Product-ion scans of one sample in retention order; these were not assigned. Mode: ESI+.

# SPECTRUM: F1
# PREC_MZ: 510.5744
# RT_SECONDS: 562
Peak|M/Z|rel. int.
1|254.2849|999
2|492.5476|835
3|282.3122|691
4|493.5539|517
5|286.3080|450
6|258.2825|440
7|283.3175|232
8|287.3094|172
9|255.2850|159
10|296.3190|147
11|507.3272|147
12|494.5573|140
13|366.4121|132
14|508.5510|121
15|508.5820|121
16|240.2697|115
17|128.1408|113
18|255.1261|111
19|227.1338|107
20|137.1318|105
21|472.1117|105
22|446.3232|101
23|315.2995|98
24|335.8132|98
25|508.4005|98
26|233.1483|96
27|112.0488|94
28|145.0820|94

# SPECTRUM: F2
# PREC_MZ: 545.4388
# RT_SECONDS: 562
Peak|M/Z|rel. int.
1|545.4416|999
2|543.4338|622
3|235.1248|272
4|485.3968|239
5|360.3204|220
6|542.4269|210
7|361.3222|183
8|208.1468|177
9|223.0965|177
10|146.0786|174
11|240.1010|174
12|279.1900|174
13|210.1040|170
14|445.3314|170
15|415.3443|167
16|486.4007|167
17|205.1940|157
18|209.0782|157
19|213.1121|157
20|361.1142|157
21|163.1483|154
22|205.1313|154
23|305.2069|154
24|395.2672|154
25|179.1003|151
26|416.3427|151
27|486.3744|147
28|542.3307|147

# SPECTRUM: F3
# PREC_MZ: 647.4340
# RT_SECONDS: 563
Peak|M/Z|rel. int.
1|645.4864|999
2|243.9404|767
3|125.1329|745
4|311.2835|717
5|158.9681|623
6|645.4113|565
7|645.5397|565
8|584.4938|500
9|645.3594|500
10|313.3260|485
11|281.1321|478
12|248.1770|398
13|133.0811|376
14|253.1383|376
15|247.1371|369
16|644.4570|369
17|153.0887|362
18|231.1226|362
19|372.1888|362
20|533.2950|362
21|171.0983|355
22|238.1405|347
23|550.5302|347
24|105.0695|340
25|484.2849|340
26|579.3804|340
27|226.9499|333
28|217.1113|326

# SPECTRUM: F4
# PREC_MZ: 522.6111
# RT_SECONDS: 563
Peak|M/Z|rel. int.
1|481.2823|999
2|185.1141|899
3|193.0792|655
4|357.8196|633
5|109.1013|496
6|447.2988|496
7|482.2843|480
8|217.0951|442
9|218.8566|412
10|235.1316|412
11|335.2041|404
12|279.0368|396
13|267.1573|381
14|237.1370|374
15|268.2955|374
16|449.2372|366
17|462.4098|366
18|135.1207|358
19|321.2039|358
20|431.3893|358
21|137.0571|351
22|302.0507|351
23|461.2976|351
24|468.8217|351
25|465.5050|343
26|383.1577|335
27|505.2099|335
28|395.2431|328

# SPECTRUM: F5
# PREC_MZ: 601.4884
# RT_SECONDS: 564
Peak|M/Z|rel. int.
1|599.4604|999
2|601.4826|716
3|263.1270|666
4|133.0856|338
5|265.1401|308
6|172.0967|298
7|345.2629|288
8|543.3914|268
9|260.0098|259
10|109.0625|253
11|165.0476|244
12|276.1407|244
13|125.0593|239
14|287.0798|239
15|454.2755|239
16|235.0940|234
17|388.8275|224
18|332.0196|219
19|349.2388|219
20|555.7255|219
21|269.9459|209
22|472.3059|209
23|513.4730|209
24|542.4479|209
25|191.0680|204
26|197.9657|204
27|319.1964|204
28|332.8615|204

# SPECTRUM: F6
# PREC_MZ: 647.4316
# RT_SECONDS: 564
Peak|M/Z|rel. int.
1|645.4781|999
2|645.4211|556
3|438.4926|308
4|486.3209|304
5|585.4464|282
6|644.4531|282
7|310.9111|269
8|535.2913|235
9|579.5093|235
10|138.1381|226
11|336.2179|226
12|243.9238|221
13|379.2833|217
14|589.5083|217
15|475.4471|209
16|183.0679|204
17|307.1709|204
18|180.8128|200
19|275.1374|200
20|363.1478|200
21|253.1410|195
22|531.5128|195
23|573.4070|195
24|307.1151|191
25|403.3683|191
26|439.5245|191
27|459.2054|191
28|643.4441|191

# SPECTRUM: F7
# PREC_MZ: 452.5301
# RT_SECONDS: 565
Peak|M/Z|rel. int.
1|450.5068|999
2|107.0886|724
3|250.8713|649
4|256.2993|649
5|289.1374|574
6|166.8682|562
7|200.8607|562
8|151.1543|549
9|447.7202|549
10|385.1630|537
11|228.2666|524
12|239.1212|524
13|319.1279|524
14|339.3456|524
15|122.9230|512
16|449.2417|512
17|229.1238|500
18|264.1406|500
19|337.1640|500
20|390.3009|500
21|392.2773|500
22|268.2060|487
23|387.2478|487
24|97.0615|474
25|109.1020|474
26|251.1961|474
27|449.7861|474
28|450.2041|474

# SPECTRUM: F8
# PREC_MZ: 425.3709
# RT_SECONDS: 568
Peak|M/Z|rel. int.
1|130.9567|999
2|352.1913|983
3|359.0297|868
4|327.2286|852
5|199.0933|835
6|205.0887|786
7|361.2052|786
8|266.9788|688
9|335.2082|688
10|184.8823|671
11|205.1856|671
12|211.0601|671
13|299.2695|671
14|357.1390|671
15|121.0765|655
16|221.1981|655
17|423.2416|655
18|123.0798|638
19|222.9004|638
20|262.2196|606
21|423.2796|606
22|105.0716|590
23|181.0850|590
24|365.1841|590
25|270.3127|573
26|293.1722|573
27|124.0112|557
28|321.1937|557

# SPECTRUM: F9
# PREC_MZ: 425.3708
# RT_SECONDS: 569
Peak|M/Z|rel. int.
1|282.3187|999
2|97.1029|981
3|135.1188|872
4|377.1593|872
5|394.3070|872
6|149.1353|854
7|342.1717|854
8|222.9126|836
9|109.1064|818
10|151.1131|818
11|211.0893|818
12|247.2095|818
13|350.1740|818
14|261.2218|799
15|137.0575|781
16|195.1758|781
17|238.1164|781
18|305.2527|763
19|337.2451|745
20|357.2035|745
21|358.1445|745
22|145.1039|727
23|191.1896|727
24|326.2109|727
25|251.1588|709
26|147.1178|690
27|172.1729|690
28|309.2403|690

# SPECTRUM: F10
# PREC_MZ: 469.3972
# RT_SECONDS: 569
Peak|M/Z|rel. int.
1|172.1153|999
2|187.0321|670
3|341.2777|658
4|290.0051|646
5|467.5409|634
6|411.2948|585
7|268.0273|573
8|123.1131|561
9|180.1021|548
10|209.0671|548
11|116.0598|536
12|450.4923|536
13|125.0953|524
14|128.0668|524
15|227.0923|524
16|345.2232|524
17|215.2184|512
18|221.1895|512
19|286.2651|512
20|373.2424|512
21|459.3560|512
22|145.1015|500
23|159.1165|500
24|307.1857|500
25|118.0603|488
26|228.1793|488
27|165.0916|475
28|450.4627|475

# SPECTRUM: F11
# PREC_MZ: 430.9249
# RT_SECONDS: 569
Peak|M/Z|rel. int.
1|226.9527|999
2|158.9637|340
3|203.1780|315
4|429.2600|274
5|345.2861|256
6|147.1199|234
7|429.3665|234
8|429.2221|216
9|153.1604|183
10|251.2376|183
11|222.1852|179
12|320.2531|179
13|397.3997|176
14|75.1042|172
15|172.1207|172
16|235.1345|168
17|319.1855|168
18|415.2924|168
19|266.1992|161
20|285.2625|161
21|103.0577|157
22|123.1140|157
23|429.3330|157
24|327.1714|154
25|303.2219|146
26|346.2595|146
27|368.2146|146
28|373.3386|146

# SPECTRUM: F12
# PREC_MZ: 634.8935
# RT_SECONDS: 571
Peak|M/Z|rel. int.
1|226.9515|999
2|362.9244|740
3|632.4963|407
4|233.9980|389
5|424.2236|389
6|227.9695|376
7|408.3223|370
8|631.5138|358
9|374.9410|345
10|301.1674|333
11|475.4192|333
12|632.5422|333
13|193.0826|321
14|293.0895|321
15|413.3691|321
16|334.1791|314
17|370.2119|314
18|277.1796|284
19|367.0707|284
20|530.3691|284
21|109.1005|278
22|245.1553|278
23|334.6959|278
24|339.3802|278
25|574.4448|278
26|151.0792|271
27|455.2032|271
28|97.0620|265

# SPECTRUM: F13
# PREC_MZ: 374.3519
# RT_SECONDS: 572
Peak|M/Z|rel. int.
1|150.0912|999
2|132.0809|266
3|372.3514|173
4|317.1801|169
5|331.1802|153
6|119.0965|146
7|316.2131|143
8|123.1133|136
9|146.0935|136
10|279.1178|136
11|111.1283|133
12|117.0570|133
13|359.2178|129
14|152.0984|126
15|319.1931|123
16|372.2362|123
17|179.0995|120
18|240.2684|120
19|263.1559|120
20|147.1105|116
21|148.1165|116
22|139.0783|113
23|357.1701|113
24|358.1714|113
25|333.2007|110
26|245.2018|106
27|155.0111|100
28|155.0656|100

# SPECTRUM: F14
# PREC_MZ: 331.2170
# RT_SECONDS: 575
Peak|M/Z|rel. int.
1|146.0021|999
2|171.0806|962
3|133.0999|792
4|165.1557|792
5|129.0553|773
6|156.0213|773
7|196.0250|735
8|215.1223|717
9|287.1720|717
10|222.1410|660
11|315.2016|660
12|317.1091|622
13|329.2415|622
14|144.0773|358
15|112.0850|321
16|240.2590|226

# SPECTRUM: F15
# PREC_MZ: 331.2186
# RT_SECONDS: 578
Peak|M/Z|rel. int.
1|240.2711|999
2|199.1694|809
3|258.7444|729
4|313.1269|634
5|228.9255|603
6|180.1021|571
7|202.8490|555
8|205.0832|555
9|241.2841|539
10|273.1609|539
11|303.1490|539
12|107.0868|523
13|111.0442|523
14|215.1192|523
15|329.1888|444
16|291.1450|428
17|161.1339|412
18|319.2246|174

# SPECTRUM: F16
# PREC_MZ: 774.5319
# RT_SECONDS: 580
Peak|M/Z|rel. int.
1|184.0745|999
2|771.5661|908
3|186.0757|851
4|226.9483|749
5|295.1153|737
6|294.9402|726
7|772.5164|704
8|438.5056|670
9|138.0594|624
10|206.1199|624
11|268.9251|602
12|227.0871|590
13|305.2086|590
14|122.0976|567
15|301.2506|533
16|419.3598|533
17|466.5323|533
18|313.2845|522
19|294.1685|511
20|772.5797|511
21|237.1078|500
22|430.9191|500
23|605.3564|500
24|239.2365|488
25|354.8875|488
26|433.3279|488
27|461.9891|488
28|185.0759|477

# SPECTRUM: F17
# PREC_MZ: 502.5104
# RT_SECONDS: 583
Peak|M/Z|rel. int.
1|158.9639|999
2|252.8752|907
3|502.5069|735
4|289.1490|643
5|63.9876|586
6|89.9972|574
7|323.2815|563
8|429.3222|563
9|113.0608|540
10|315.2375|540
11|333.2779|540
12|347.1943|540
13|249.1071|528
14|345.2168|517
15|401.4262|517
16|469.2856|517
17|279.2180|505
18|441.2239|505
19|483.3242|505
20|193.0827|494
21|457.2694|494
22|461.2490|494
23|471.2538|494
24|226.9527|482
25|261.1422|482
26|401.3983|482
27|433.3629|482
28|96.0860|471

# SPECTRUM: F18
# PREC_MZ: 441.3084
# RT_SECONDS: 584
Peak|M/Z|rel. int.
1|439.5057|999
2|438.5009|766
3|371.1575|324
4|199.0577|261
5|181.0789|229
6|112.0809|186
7|423.2568|186
8|237.1046|182
9|193.1961|178
10|295.1518|178
11|315.1491|178
12|195.1013|166
13|305.1388|166
14|439.2758|166
15|214.2478|162
16|313.1630|162
17|313.1947|158
18|107.0850|154
19|109.1005|154
20|236.9330|154
21|231.0995|150
22|270.3171|150
23|287.2062|150
24|438.2969|150
25|142.9331|146
26|215.2599|146
27|331.2531|146
28|438.4178|146

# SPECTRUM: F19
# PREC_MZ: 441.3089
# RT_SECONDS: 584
Peak|M/Z|rel. int.
1|439.5132|999
2|438.5005|925
3|110.1048|358
4|119.0857|308
5|355.1946|308
6|180.1132|290
7|111.1137|284
8|359.3553|265
9|131.0825|259
10|137.0625|253
11|439.4391|253
12|200.0163|247
13|287.0813|240
14|121.1032|234
15|437.2306|234
16|109.0963|228
17|367.2803|228
18|377.1640|228
19|371.1582|222
20|400.1987|222
21|438.3592|222
22|123.1134|216
23|359.2497|216
24|385.1803|216
25|221.1900|210
26|245.1179|210
27|315.1313|210
28|345.1944|210

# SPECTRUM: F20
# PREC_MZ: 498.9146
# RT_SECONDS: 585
Peak|M/Z|rel. int.
1|226.9509|999
2|158.9622|475
3|496.3343|377
4|496.8250|291
5|497.3261|249
6|495.5690|242
7|497.2384|183
8|121.1010|180
9|205.1093|170
10|298.1045|170
11|497.2875|170
12|138.1060|164
13|464.2628|164
14|461.1632|160
15|233.1783|157
16|350.3014|154
17|357.1870|154
18|466.8094|154
19|359.3516|151
20|413.4296|151
21|137.1324|147
22|356.2381|147
23|127.1138|144
24|155.1079|144
25|253.1029|144
26|497.3002|144
27|458.3454|141
28|273.0694|138

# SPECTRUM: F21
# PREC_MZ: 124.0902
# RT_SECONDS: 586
Peak|M/Z|rel. int.
1|107.0745|999
2|93.0549|383
3|121.0899|341
4|106.0641|300
5|122.0950|300
6|103.9527|291
7|120.0823|275

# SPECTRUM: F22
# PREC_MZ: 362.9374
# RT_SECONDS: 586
Peak|M/Z|rel. int.
1|361.2720|999
2|361.2347|806
3|158.9650|430
4|361.1992|430
5|176.0757|257
6|303.1446|247
7|295.1937|232
8|265.1353|223
9|319.2196|223
10|347.3048|223
11|122.9807|218
12|263.1588|218
13|249.0029|213
14|207.1034|208
15|247.1690|208
16|259.1288|208
17|193.0767|203
18|226.9477|203
19|317.2294|198
20|277.1028|188
21|307.1537|188
22|107.0829|183
23|200.0272|183
24|205.0862|183
25|303.1977|183
26|293.1386|173
27|303.1076|173
28|248.1713|168

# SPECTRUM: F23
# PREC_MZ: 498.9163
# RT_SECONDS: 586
Peak|M/Z|rel. int.
1|226.9500|999
2|158.9622|271
3|496.3315|260
4|496.8245|253
5|425.2112|178
6|496.5574|165
7|496.3036|157
8|497.3407|142
9|495.5750|135
10|496.3705|122
11|137.0576|105
12|293.1761|105
13|398.3288|105
14|301.7923|103
15|156.1281|101
16|227.9582|99
17|367.1653|99
18|292.9410|97
19|491.2886|97
20|368.1919|92
21|161.1314|90
22|365.1108|90
23|384.2115|90
24|290.3001|88
25|295.1116|88
26|283.0550|86
27|285.1080|86
28|373.1080|86

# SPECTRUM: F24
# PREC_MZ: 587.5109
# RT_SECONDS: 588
Peak|M/Z|rel. int.
1|585.4753|999
2|527.4495|720
3|499.4799|484
4|585.3738|441
5|157.1342|347
6|519.3195|323
7|480.9059|317
8|235.1338|310
9|297.0771|310
10|438.2830|304
11|151.1448|298
12|361.2074|298
13|375.3227|298
14|222.0931|292
15|261.1027|292
16|289.1819|292
17|223.0641|285
18|225.0781|285
19|270.3129|285
20|429.3702|285
21|123.0799|279
22|156.0782|279
23|175.9514|279
24|261.0673|279
25|476.3469|279
26|568.7092|279
27|125.0173|267
28|137.0901|267

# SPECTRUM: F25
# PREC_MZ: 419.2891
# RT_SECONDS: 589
Peak|M/Z|rel. int.
1|417.2773|999
2|193.0811|845
3|401.2548|812
4|122.0558|648
5|417.3689|593
6|293.7462|549
7|329.2059|549
8|158.9639|538
9|179.0678|538
10|332.2318|527
11|361.2597|516
12|194.0851|505
13|231.0995|505
14|233.0825|505
15|109.1067|483
16|177.0785|483
17|392.2714|483
18|390.2124|472
19|249.1857|461
20|315.1986|461
21|190.1540|450
22|220.1110|450
23|337.2351|450
24|417.1904|450
25|136.0090|439
26|149.0215|439
27|149.1333|439
28|167.1545|439

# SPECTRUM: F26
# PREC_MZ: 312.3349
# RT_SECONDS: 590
Peak|M/Z|rel. int.
1|133.1028|999
2|95.0861|809
3|149.0559|758
4|107.9687|672
5|149.1337|655
6|123.0762|637
7|190.1270|637
8|96.0826|586
9|279.1189|586
10|122.0626|551
11|176.0713|551
12|129.8575|534
13|172.1112|534
14|198.1354|534
15|235.0105|534
16|180.0684|482
17|246.1855|482
18|253.1259|465
19|254.1593|448
20|98.0964|396
21|175.0296|344
22|107.9831|310
23|254.2005|310
24|301.0129|293

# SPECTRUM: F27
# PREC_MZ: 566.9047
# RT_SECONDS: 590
Peak|M/Z|rel. int.
1|226.9532|999
2|158.9648|450
3|282.3165|381
4|565.3522|278
5|520.5806|215
6|510.5607|200
7|521.5826|194
8|565.2979|194
9|298.9102|181
10|564.5576|181
11|564.6022|181
12|123.0453|178
13|169.1293|172
14|344.8628|172
15|151.1408|165
16|564.3898|165
17|465.5174|162
18|310.3209|159
19|563.3903|159
20|279.2419|156
21|133.1073|153
22|283.2875|153
23|400.7616|150
24|551.2630|150
25|137.1025|147
26|261.2232|147
27|254.2767|144
28|393.2546|144

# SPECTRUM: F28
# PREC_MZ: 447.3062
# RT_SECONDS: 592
Peak|M/Z|rel. int.
1|445.3644|999
2|387.3326|548
3|445.2841|487
4|305.2610|481
5|123.0395|463
6|188.9815|433
7|445.2350|408
8|445.3149|335
9|359.2559|323
10|434.3398|317
11|242.1485|311
12|429.2422|304
13|226.9555|298
14|237.1050|298
15|359.3109|298
16|165.0642|292
17|235.9449|292
18|121.0991|286
19|140.0475|286
20|267.1305|286
21|135.0570|268
22|219.1793|268
23|261.1523|268
24|278.1466|268
25|340.7683|268
26|389.1680|268
27|164.1067|262
28|184.0643|262

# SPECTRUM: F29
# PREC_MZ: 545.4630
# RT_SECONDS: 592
Peak|M/Z|rel. int.
1|543.4340|999
2|193.0873|551
3|502.4980|514
4|542.4148|400
5|477.3490|375
6|95.0880|363
7|265.1752|333
8|351.2267|315
9|276.1572|303
10|283.1399|290
11|389.2957|284
12|149.1384|278
13|527.4312|272
14|277.1263|266
15|377.2809|266
16|542.4541|266
17|487.4431|260
18|527.5138|260
19|181.0845|254
20|249.1798|254
21|480.9432|254
22|499.2634|254
23|542.5696|254
24|134.9991|248
25|191.1822|248
26|261.1844|248
27|333.2853|248
28|445.2923|248

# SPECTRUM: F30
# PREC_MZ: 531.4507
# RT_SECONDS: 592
Peak|M/Z|rel. int.
1|529.4117|999
2|529.4640|822
3|165.0923|344
4|431.3896|311
5|471.4294|302
6|529.3635|288
7|103.0440|279
8|417.2068|270
9|265.1526|260
10|528.5532|260
11|314.1329|251
12|495.2955|251
13|121.0619|246
14|347.1690|246
15|163.1163|232
16|291.2346|232
17|137.0581|228
18|348.2591|228
19|496.8382|228
20|123.0452|218
21|371.1361|218
22|473.3867|218
23|226.9570|214
24|281.3176|214
25|123.1115|209
26|166.0476|209
27|349.2361|209
28|262.1374|205

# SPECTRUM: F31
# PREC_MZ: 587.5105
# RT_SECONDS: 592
Peak|M/Z|rel. int.
1|585.4899|999
2|519.3652|864
3|520.3657|554
4|529.4648|365
5|385.2599|355
6|469.1484|295
7|282.6946|290
8|527.4469|285
9|338.3477|270
10|123.0430|260
11|191.1409|250
12|248.2162|250
13|277.0940|250
14|341.2057|250
15|375.1923|250
16|473.4087|250
17|286.3203|245
18|391.2911|245
19|545.3251|245
20|501.4940|240
21|554.8619|240
22|584.8730|240
23|250.1106|235
24|111.0061|230
25|237.1050|230
26|257.0387|230
27|387.2386|225
28|473.3091|225

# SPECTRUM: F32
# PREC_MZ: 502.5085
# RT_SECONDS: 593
Peak|M/Z|rel. int.
1|500.5179|999
2|443.2629|607
3|123.0411|598
4|158.9649|532
5|235.1283|523
6|99.0563|485
7|347.2082|467
8|441.3427|439
9|445.3617|430
10|301.1770|420
11|485.4055|420
12|219.2107|411
13|253.8819|411
14|388.2912|411
15|117.0676|402
16|331.2014|402
17|261.1382|392
18|291.1926|392
19|345.1566|392
20|437.2380|392
21|486.9702|392
22|209.1391|383
23|301.2081|383
24|444.3794|383
25|110.1087|374
26|193.0806|374
27|323.2413|374
28|499.4569|374

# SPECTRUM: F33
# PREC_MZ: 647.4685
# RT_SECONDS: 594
Peak|M/Z|rel. int.
1|645.4960|999
2|226.9466|703
3|645.4216|632
4|645.5331|552
5|538.2697|544
6|580.3668|536
7|363.1513|512
8|537.2822|512
9|644.5346|512
10|535.3126|472
11|614.8746|472
12|644.4891|472
13|361.2763|456
14|183.0570|384
15|253.1426|384
16|375.2085|384
17|465.8053|384
18|515.4426|384
19|199.0901|376
20|348.1161|376
21|363.1774|376
22|573.6353|376
23|261.1501|368
24|291.2357|368
25|453.2915|368
26|237.1429|360
27|279.2328|360
28|308.1167|352

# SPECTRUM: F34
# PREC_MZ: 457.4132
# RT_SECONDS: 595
Peak|M/Z|rel. int.
1|329.2183|999
2|175.1150|861
3|252.8767|861
4|371.2537|844
5|380.3109|844
6|329.1930|810
7|371.3056|810
8|270.2827|793
9|275.2329|793
10|346.9622|793
11|371.1714|793
12|151.1076|775
13|381.1964|775
14|454.5340|775
15|174.1287|758
16|175.0728|758
17|455.2494|723
18|98.9668|706
19|354.1130|706
20|137.1246|689
21|275.1008|689
22|333.2426|672
23|121.1047|655
24|225.0684|655
25|171.0251|637
26|234.1183|637
27|325.0891|620
28|326.2996|620

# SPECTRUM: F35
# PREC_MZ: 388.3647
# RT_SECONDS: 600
Peak|M/Z|rel. int.
1|261.1462|999
2|324.0478|899
3|197.1248|866
4|282.3195|849
5|195.0957|833
6|128.9561|766
7|287.1382|766
8|263.1562|749
9|272.1724|749
10|319.2112|749
11|318.2263|682
12|331.2567|682
13|386.2220|682
14|123.0870|666
15|149.9950|666
16|323.0919|666
17|329.1914|666
18|342.2058|633
19|123.1510|616
20|323.1670|616
21|154.9395|599
22|215.1231|583
23|253.1284|583
24|289.1303|566
25|256.1456|549
26|297.2839|549
27|193.0826|533
28|217.1152|533

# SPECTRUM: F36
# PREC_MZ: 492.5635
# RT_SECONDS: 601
Peak|M/Z|rel. int.
1|242.2832|999
2|490.5310|863
3|270.3150|837
4|432.3536|666
5|235.0918|658
6|489.5158|615
7|489.4088|530
8|490.4100|504
9|220.9322|461
10|279.1475|444
11|417.3816|444
12|99.0464|427
13|478.4876|427
14|138.0637|418
15|398.7183|418
16|430.1382|401
17|490.3271|393
18|219.1348|384
19|164.0780|376
20|267.1484|376
21|488.8741|376
22|335.1360|367
23|350.2413|367
24|124.1130|359
25|222.0874|359
26|269.2960|359
27|293.1660|359
28|198.2129|350

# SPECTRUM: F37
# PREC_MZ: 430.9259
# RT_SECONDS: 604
Peak|M/Z|rel. int.
1|158.9670|999
2|429.2998|471
3|429.3300|461
4|226.9547|277
5|191.1459|271
6|226.1309|256
7|429.2505|251
8|111.1241|241
9|119.0835|241
10|184.8901|241
11|291.1286|241
12|221.1070|230
13|331.2310|225
14|110.0671|220
15|413.2664|220
16|111.8955|210
17|123.1133|205
18|235.0891|205
19|319.1932|205
20|163.1185|200
21|297.1430|200
22|309.2758|200
23|336.2341|200
24|227.0237|195
25|227.9483|195
26|331.1513|195
27|270.0126|190
28|352.3606|190

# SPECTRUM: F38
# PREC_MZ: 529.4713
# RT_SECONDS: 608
Peak|M/Z|rel. int.
1|527.4460|999
2|527.3896|281
3|158.9669|195
4|193.0878|182
5|440.1605|172
6|485.3730|172
7|267.8287|163
8|291.2131|160
9|336.1096|156
10|256.9579|153
11|259.1961|153
12|359.2529|153
13|462.2573|153
14|320.3352|150
15|361.0887|150
16|197.1132|147
17|213.1243|147
18|448.3365|147
19|123.0403|144
20|125.0264|144
21|429.2800|144
22|443.2643|144
23|111.0065|140
24|343.2109|140
25|383.2603|140
26|417.3763|140
27|465.4336|140
28|221.1127|137

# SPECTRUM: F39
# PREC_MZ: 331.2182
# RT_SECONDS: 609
Peak|M/Z|rel. int.
1|119.0855|999
2|111.0443|890
3|196.1420|745
4|121.0877|727
5|108.0881|672
6|303.1943|654
7|323.9074|654
8|289.0672|636
9|329.3641|618
10|232.2077|581
11|274.1917|581
12|137.0972|545
13|155.0754|545
14|229.1004|527
15|275.1812|472
16|329.1908|454
17|144.0916|363
18|315.3181|327
19|301.1565|309
20|219.1991|291
21|329.1511|218

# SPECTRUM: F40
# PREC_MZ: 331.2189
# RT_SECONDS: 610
Peak|M/Z|rel. int.
1|107.0911|999
2|284.1983|943
3|205.0465|888
4|122.0600|796
5|264.2095|796
6|110.0713|777
7|203.0280|777
8|304.2143|759
9|123.0780|722
10|229.1186|666
11|133.1045|648
12|97.0599|592
13|186.8745|592
14|205.0864|574
15|161.0179|555
16|217.0768|555
17|196.1115|536
18|241.2721|536
19|252.7679|444
20|277.1461|389
21|150.0606|296
22|212.1145|277

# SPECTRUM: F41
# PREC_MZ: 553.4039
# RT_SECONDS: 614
Peak|M/Z|rel. int.
1|313.1800|999
2|550.6299|395
3|551.3514|270
4|263.1992|268
5|551.6247|265
6|142.9371|218
7|226.9462|148
8|255.1187|128
9|551.4017|121
10|123.1175|115
11|158.9646|113
12|270.3163|113
13|216.9231|112
14|254.2826|107
15|492.5543|101
16|109.0991|95
17|493.5452|89
18|268.2996|88
19|282.3157|86
20|408.8483|82
21|298.1932|81
22|315.1779|81
23|531.3124|79
24|273.1543|78
25|494.5719|78
26|538.3409|78
27|550.3582|78
28|382.2865|76

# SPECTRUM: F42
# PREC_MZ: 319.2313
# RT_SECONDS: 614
Peak|M/Z|rel. int.
1|184.9854|999
2|165.0890|723
3|120.0822|618
4|123.0800|579
5|203.0953|513
6|182.1083|500
7|303.2807|500
8|207.1320|486
9|180.0914|473
10|198.1091|473
11|146.0957|460
12|179.1365|460
13|233.1609|460
14|317.1902|447
15|304.1514|434
16|294.2812|342

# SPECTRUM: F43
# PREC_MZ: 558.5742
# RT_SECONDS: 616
Peak|M/Z|rel. int.
1|226.9485|999
2|216.9189|962
3|555.3782|646
4|316.1769|571
5|555.3437|571
6|555.4570|519
7|556.4620|511
8|556.4025|436
9|353.0735|398
10|297.1422|383
11|136.0480|368
12|169.9809|368
13|499.3230|361
14|179.1790|353
15|123.1174|346
16|400.3249|338
17|556.4896|338
18|123.0401|330
19|218.9218|330
20|255.1931|330
21|302.1931|330
22|333.3235|330
23|405.3582|330
24|203.1381|323
25|236.0782|323
26|240.2308|323
27|299.1354|323
28|500.4764|323

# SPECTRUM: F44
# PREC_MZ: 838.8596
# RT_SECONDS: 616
Peak|M/Z|rel. int.
1|494.5617|999
2|226.9498|956
3|362.9285|770
4|430.9188|620
5|495.5669|521
6|480.5435|269
7|743.0914|245
8|362.9639|217
9|404.3890|205
10|119.0875|197
11|405.0377|190
12|476.8029|182
13|503.1908|174
14|547.4575|174
15|570.3904|174
16|294.9286|170
17|387.3070|170
18|243.2107|166
19|379.1251|166
20|379.2297|166
21|565.3062|166
22|305.2072|162
23|363.9323|162
24|441.0204|162
25|553.3643|162
26|621.4577|158
27|741.6543|158
28|835.6365|158

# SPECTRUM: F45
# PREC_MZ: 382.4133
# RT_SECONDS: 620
Peak|M/Z|rel. int.
1|158.1556|999
2|186.1788|367
3|193.0853|310
4|315.2090|301
5|185.1212|215
6|129.0487|194
7|222.7467|186
8|317.2242|186
9|109.0984|182
10|105.0720|169
11|158.9637|169
12|252.2677|169
13|347.2572|165
14|179.1476|161
15|229.1248|161
16|187.1877|157
17|244.1155|153
18|324.1479|149
19|324.3665|145
20|163.0677|140
21|164.1139|140
22|380.4062|140
23|236.1309|136
24|258.2905|136
25|342.2056|136
26|257.0732|132
27|282.1387|132
28|316.2098|132

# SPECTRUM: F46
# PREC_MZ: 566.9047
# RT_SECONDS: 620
Peak|M/Z|rel. int.
1|226.9511|999
2|158.9620|529
3|564.3732|441
4|511.5647|250
5|565.3369|248
6|282.3156|174
7|564.3049|167
8|564.3151|153
9|120.0934|148
10|563.3830|148
11|510.5436|141
12|123.0494|134
13|137.0578|131
14|362.9237|131
15|268.2996|124
16|520.6098|124
17|464.5181|117
18|509.7948|117
19|165.1577|114
20|309.1744|114
21|564.8442|110
22|163.1312|107
23|221.1841|107
24|564.2284|107
25|252.1570|105
26|185.0345|102
27|235.1380|102
28|564.5369|102

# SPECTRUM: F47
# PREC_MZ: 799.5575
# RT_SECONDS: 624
Peak|M/Z|rel. int.
1|494.5693|999
2|797.5703|397
3|796.7420|222
4|797.6263|215
5|795.6255|200
6|670.6448|193
7|739.5306|190
8|573.4971|186
9|796.6057|186
10|321.2455|182
11|603.1310|182
12|545.3437|179
13|277.1868|175
14|319.2189|171
15|476.1061|171
16|623.9246|168
17|717.4516|168
18|725.6528|168
19|240.0810|164
20|795.5427|164
21|184.0683|160
22|257.1281|160
23|263.0857|160
24|375.0112|160
25|174.9479|157
26|413.2931|157
27|138.8605|153
28|335.2139|153

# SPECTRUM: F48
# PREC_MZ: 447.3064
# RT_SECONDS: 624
Peak|M/Z|rel. int.
1|445.3627|999
2|445.3315|947
3|445.2848|701
4|158.9639|581
5|445.2209|574
6|180.9882|484
7|359.2906|484
8|121.1013|410
9|263.2148|410
10|306.1728|395
11|376.7399|395
12|297.1919|388
13|220.1084|380
14|399.2393|373
15|276.1307|358
16|319.2189|358
17|391.3226|350
18|106.9535|335
19|163.0732|335
20|182.0473|328
21|444.2178|328
22|209.0731|321
23|235.1385|321
24|265.1429|321
25|350.1905|321
26|371.1974|321
27|301.0990|313
28|319.1869|313

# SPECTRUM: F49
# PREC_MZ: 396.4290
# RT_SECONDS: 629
Peak|M/Z|rel. int.
1|396.4259|999
2|284.2911|617
3|210.0895|421
4|307.1965|414
5|228.2294|406
6|149.1258|398
7|357.1474|382
8|289.1349|375
9|271.1714|359
10|261.0838|351
11|285.2949|351
12|109.1013|343
13|191.0632|343
14|263.1226|343
15|394.7264|343
16|121.1053|336
17|261.1192|336
18|223.1239|328
19|285.1922|328
20|123.0382|320
21|255.1205|320
22|294.1074|320
23|251.1243|312
24|312.3283|312
25|324.2658|312
26|340.1502|312
27|394.4141|312
28|123.1177|304

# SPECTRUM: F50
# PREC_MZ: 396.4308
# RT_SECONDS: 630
Peak|M/Z|rel. int.
1|284.2982|999
2|191.0327|350
3|172.1678|316
4|307.2345|316
5|208.1013|305
6|183.0657|282
7|137.1321|277
8|182.0894|277
9|191.1840|277
10|364.3863|277
11|267.0474|271
12|109.1022|265
13|261.1414|265
14|308.3414|265
15|247.2126|260
16|172.1128|254
17|233.0818|254
18|394.3531|254
19|109.9187|248
20|228.2320|248
21|177.1653|237
22|276.2915|237
23|180.0700|231
24|188.1060|231
25|207.1405|231
26|266.2835|231
27|285.2880|231
28|343.2328|231

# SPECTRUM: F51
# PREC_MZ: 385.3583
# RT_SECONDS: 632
Peak|M/Z|rel. int.
1|247.0971|999
2|297.2697|981
3|141.0923|872
4|137.1299|854
5|193.0657|854
6|119.0855|836
7|121.0746|836
8|247.1253|836
9|231.1777|799
10|309.3246|799
11|147.1152|763
12|260.1584|763
13|269.0746|763
14|341.1861|763
15|367.3361|763
16|195.0398|745
17|255.1141|745
18|109.0651|726
19|148.0074|726
20|201.1576|708
21|256.1642|708
22|161.0178|690
23|275.2771|690
24|305.1730|690
25|123.0823|672
26|155.1102|654
27|261.1449|654
28|190.1701|636

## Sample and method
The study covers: Acropora, Porites
MS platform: maXis
Run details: setting: Vostok island; method: maXis qTOF positive mode; transect sample: D; material: coral or algae tissue disc; extract: 70% methanol
Study: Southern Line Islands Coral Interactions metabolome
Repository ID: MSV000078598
